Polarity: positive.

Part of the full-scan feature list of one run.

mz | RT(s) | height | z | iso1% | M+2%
551.073 | 568 | 4.9e5 | 1 | 35 | -
232.042 | 568 | 4.6e5 | - | - | -
368.099 | 568 | 4.4e5 | - | - | -
430.064 | 568 | 4.3e5 | - | - | -
742.092 | 568 | 3.4e5 | - | - | -
372.044 | 568 | 2.9e5 | - | - | -
339.103 | 568 | 2.6e5 | - | - | -
408.106 | 568 | 2.5e5 | - | - | -
461.016 | 568 | 2.2e5 | - | - | -
426.104 | 568 | 2.0e5 | - | - | -
375.052 | 568 | 1.8e5 | - | - | -
376.039 | 568 | 1.8e5 | - | - | -
431.059 | 568 | 1.8e5 | - | - | -
244.165 | 568 | 1.7e5 | - | - | -
364.055 | 568 | 1.7e5 | - | - | -
419.110 | 568 | 1.6e5 | - | - | -
738.134 | 568 | 1.5e5 | - | - | -
210.097 | 568 | 1.5e5 | - | - | -
214.995 | 568 | 1.5e5 | - | - | -
366.083 | 568 | 1.4e5 | - | - | -
566.060 | 568 | 1.3e5 | - | - | -
368.049 | 568 | 1.3e5 | - | - | -
347.058 | 568 | 1.3e5 | - | - | -
245.076 | 568 | 1.3e5 | - | - | -
155.045 | 568 | 1.2e5 | - | - | -
225.072 | 568 | 1.2e5 | - | - | -
575.031 | 568 | 1.2e5 | - | - | -
214.032 | 568 | 1.2e5 | - | - | -
570.075 | 568 | 1.1e5 | - | - | -
379.102 | 568 | 1.1e5 | - | - | -
143.045 | 568 | 1.1e5 | - | - | -
200.076 | 568 | 1.1e5 | - | - | -
386.092 | 568 | 9.7e4 | - | - | -
316.063 | 568 | 9.6e4 | - | - | -
342.102 | 568 | 9.4e4 | - | - | -
291.068 | 568 | 9.3e4 | - | - | -
417.044 | 568 | 8.5e4 | - | - | -
317.007 | 568 | 7.2e4 | - | - | -
127.039 | 568 | 6.0e4 | - | - | -
88.112 | 570 | 3.5e5 | - | - | -
